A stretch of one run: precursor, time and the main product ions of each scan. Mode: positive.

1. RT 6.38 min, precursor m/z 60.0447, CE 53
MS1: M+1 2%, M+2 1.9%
56.070	2
60.045	100

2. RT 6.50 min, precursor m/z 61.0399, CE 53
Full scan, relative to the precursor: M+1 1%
55.629	4
61.040	100

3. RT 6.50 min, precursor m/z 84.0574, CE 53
51.628	66
53.002	100

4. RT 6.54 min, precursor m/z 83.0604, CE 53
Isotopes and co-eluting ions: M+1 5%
66.763	100

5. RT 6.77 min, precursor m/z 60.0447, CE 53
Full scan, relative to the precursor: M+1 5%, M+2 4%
50.204	1
55.780	1
57.273	1
60.045	100

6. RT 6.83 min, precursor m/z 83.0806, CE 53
54.066	92
78.988	100

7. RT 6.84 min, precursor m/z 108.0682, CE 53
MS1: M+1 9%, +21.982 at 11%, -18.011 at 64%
56.437	86
65.944	89
72.647	79
78.056	97
90.208	100
99.717	98

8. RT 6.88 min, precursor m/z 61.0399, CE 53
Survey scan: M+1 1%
61.040	100

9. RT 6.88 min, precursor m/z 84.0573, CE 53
52.661	66
53.003	100
55.539	73
56.622	66
72.506	84
75.644	79

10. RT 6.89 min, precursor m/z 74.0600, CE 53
74.060	70
74.096	100

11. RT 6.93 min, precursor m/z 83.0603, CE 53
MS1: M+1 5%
52.488	100

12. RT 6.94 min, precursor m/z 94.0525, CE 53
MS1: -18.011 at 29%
52.019	23
63.018	18
77.274	20
92.002	100

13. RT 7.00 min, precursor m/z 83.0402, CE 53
74.096	100

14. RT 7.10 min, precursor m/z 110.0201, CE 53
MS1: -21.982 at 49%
58.102	100
63.681	96
68.504	86
69.440	100
70.133	89
88.545	97

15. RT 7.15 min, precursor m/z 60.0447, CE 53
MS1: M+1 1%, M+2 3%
58.734	1
60.045	100
60.081	58

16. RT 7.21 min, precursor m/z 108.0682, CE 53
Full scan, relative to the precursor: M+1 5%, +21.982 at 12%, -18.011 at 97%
63.560	90
67.042	100
75.558	94
102.080	98

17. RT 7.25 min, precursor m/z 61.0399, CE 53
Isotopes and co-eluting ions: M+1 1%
61.040	100
61.085	3

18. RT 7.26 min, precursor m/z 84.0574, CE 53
53.003	100
56.050	61

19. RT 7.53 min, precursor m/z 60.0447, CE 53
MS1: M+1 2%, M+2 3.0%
60.045	100
60.081	72

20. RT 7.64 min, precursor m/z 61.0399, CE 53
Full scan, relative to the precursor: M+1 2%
51.796	1
58.773	1
58.834	1
61.040	100

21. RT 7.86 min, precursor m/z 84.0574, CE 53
53.003	52
56.050	100

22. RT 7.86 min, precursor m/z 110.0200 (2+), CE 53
60.066	19
60.322	18
69.045	45
77.213	18
87.004	19
92.003	100
115.612	20
119.660	19
172.071	20

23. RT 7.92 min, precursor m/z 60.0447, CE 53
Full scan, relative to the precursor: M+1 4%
50.922	2
60.045	100

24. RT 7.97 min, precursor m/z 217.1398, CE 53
57.052	4
85.075	18
98.078	9
100.093	6
101.069	16
111.081	67
114.073	8
128.108	9
129.105	100
140.080	14
158.090	4
170.131	11
176.113	7
217.140	64

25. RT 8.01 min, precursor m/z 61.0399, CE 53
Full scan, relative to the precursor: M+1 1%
50.790	2
50.862	2
52.468	2
55.682	2
61.040	100

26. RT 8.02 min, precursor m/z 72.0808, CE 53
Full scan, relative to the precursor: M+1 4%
55.054	1
72.081	100

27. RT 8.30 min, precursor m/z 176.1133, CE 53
85.074	5
98.078	7
100.093	4
101.069	11
111.081	41
129.105	100
176.114	3

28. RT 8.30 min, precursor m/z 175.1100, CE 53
84.071	4
92.004	9
97.074	4
99.090	5
100.066	7
101.069	4
110.078	36
111.081	5
128.101	100
129.105	8
175.111	4

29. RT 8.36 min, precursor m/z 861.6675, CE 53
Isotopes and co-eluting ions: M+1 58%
60.081	45
104.107	100
861.669	35

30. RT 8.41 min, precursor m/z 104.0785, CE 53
58.065	25
59.073	5
60.081	100

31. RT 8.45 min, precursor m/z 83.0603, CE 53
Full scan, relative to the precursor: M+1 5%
62.428	100

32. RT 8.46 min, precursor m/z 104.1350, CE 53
58.065	24
59.073	5
60.081	100

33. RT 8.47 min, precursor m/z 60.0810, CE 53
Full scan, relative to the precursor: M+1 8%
60.045	16
60.081	100

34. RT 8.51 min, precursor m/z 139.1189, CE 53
92.110	100

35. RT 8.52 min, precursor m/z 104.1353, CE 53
58.065	26
59.073	5
60.081	100

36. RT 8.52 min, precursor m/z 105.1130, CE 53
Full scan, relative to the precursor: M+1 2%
58.065	4
59.069	5
60.081	14
61.084	20
105.110	100

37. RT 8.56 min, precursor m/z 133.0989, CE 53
86.097	22
87.100	100

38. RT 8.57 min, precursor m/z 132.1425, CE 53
86.097	100

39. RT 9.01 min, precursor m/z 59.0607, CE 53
56.114	100

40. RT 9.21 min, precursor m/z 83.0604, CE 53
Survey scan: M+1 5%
62.756	36
83.061	100

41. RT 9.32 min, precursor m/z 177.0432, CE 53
57.034	82
60.081	100
86.026	76
92.002	76
140.176	81

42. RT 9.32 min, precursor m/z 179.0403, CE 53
91.107	100
92.003	100
121.065	93
136.022	94

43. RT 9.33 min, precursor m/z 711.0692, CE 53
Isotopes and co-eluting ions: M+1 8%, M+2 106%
54.010	5
71.037	20
88.064	12
92.003	42
177.044	42
179.041	30
283.050	68
285.047	80
287.043	13
336.055	45
338.050	100
340.047	50
389.055	15
391.053	36
393.049	15
444.057	15
446.056	17
664.471	7

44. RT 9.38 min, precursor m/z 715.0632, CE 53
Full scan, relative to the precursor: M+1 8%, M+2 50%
71.037	20
73.034	9
88.064	14
177.043	25
179.041	24
283.049	20
285.047	64
287.044	71
289.041	20
336.053	12
338.050	70
340.047	100
342.044	45
391.053	17
393.052	33
395.047	26
446.053	12
448.052	15

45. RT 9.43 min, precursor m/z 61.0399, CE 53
55.608	5
56.245	4
58.645	4
61.040	100

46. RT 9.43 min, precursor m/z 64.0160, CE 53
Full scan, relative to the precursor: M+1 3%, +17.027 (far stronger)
64.019	100

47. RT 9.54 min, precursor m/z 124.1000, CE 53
59.068	33
61.065	5
77.091	100

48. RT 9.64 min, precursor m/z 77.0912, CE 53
57.052	3
59.068	100
60.057	10
61.065	33
77.091	55

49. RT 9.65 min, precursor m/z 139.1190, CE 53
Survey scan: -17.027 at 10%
74.087	15
92.110	100
121.039	14

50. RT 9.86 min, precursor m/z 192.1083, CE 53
57.052	4
70.055	10
98.078	100
101.069	43
111.065	7
114.073	14
127.076	32
130.068	34
145.100	78
156.074	12
174.085	32
192.108	6

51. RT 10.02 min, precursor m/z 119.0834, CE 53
58.065	70
59.069	100
59.073	30
60.077	48

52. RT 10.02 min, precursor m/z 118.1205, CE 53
58.066	100
59.073	46

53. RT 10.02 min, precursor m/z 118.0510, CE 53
58.066	100
59.073	45

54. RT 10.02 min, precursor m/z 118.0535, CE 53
58.065	100
59.073	42

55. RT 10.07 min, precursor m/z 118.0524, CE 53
58.066	100
59.073	44

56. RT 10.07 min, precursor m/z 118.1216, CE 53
58.066	100
59.073	44

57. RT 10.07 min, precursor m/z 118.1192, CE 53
58.066	100
59.073	42

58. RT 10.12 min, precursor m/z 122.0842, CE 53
75.076	100
122.085	18

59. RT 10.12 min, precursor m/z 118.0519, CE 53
58.066	100
59.073	47

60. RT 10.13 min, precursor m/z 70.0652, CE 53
68.050	2
70.065	100

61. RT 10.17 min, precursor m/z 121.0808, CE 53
74.072	100
75.076	19
121.081	23

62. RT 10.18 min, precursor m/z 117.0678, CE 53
70.065	28
71.069	100

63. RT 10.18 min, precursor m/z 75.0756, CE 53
73.060	1
75.076	100

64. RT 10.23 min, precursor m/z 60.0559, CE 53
60.056	100
60.081	39

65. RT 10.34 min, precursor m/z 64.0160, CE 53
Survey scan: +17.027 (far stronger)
54.247	32
64.019	100

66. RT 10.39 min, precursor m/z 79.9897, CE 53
50.588	43
53.002	52
53.022	100
57.319	50
63.073	48

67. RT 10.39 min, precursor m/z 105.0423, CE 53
59.069	4
70.037	35
87.044	9
87.063	26
88.047	100

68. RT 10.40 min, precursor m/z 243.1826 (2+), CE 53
58.065	6
62.060	10
67.054	7
79.054	6
81.070	28
84.081	26
92.003	6
102.091	100
123.117	24
243.183	62
278.446	3
302.197	14
355.652	3

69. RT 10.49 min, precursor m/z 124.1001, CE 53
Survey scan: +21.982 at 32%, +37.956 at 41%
59.068	37
61.065	6
77.091	100
124.101	4

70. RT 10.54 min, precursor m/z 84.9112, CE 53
84.911	100

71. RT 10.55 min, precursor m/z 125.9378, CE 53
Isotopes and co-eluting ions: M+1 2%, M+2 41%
84.911	100

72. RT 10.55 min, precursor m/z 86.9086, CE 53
86.909	100

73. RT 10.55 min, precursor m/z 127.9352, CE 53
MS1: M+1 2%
86.909	100

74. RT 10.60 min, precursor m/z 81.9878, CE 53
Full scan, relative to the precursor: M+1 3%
54.034	50
55.037	100
62.924	27

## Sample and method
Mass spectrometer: Thermo Q Exactive Orbitrap
Sample: run type: pooled QC; material: Duodenum; chromatography: HILIC; Merck SeQuant ZIC-HILIC (150 x 2.1 mm, 5 µm)
Data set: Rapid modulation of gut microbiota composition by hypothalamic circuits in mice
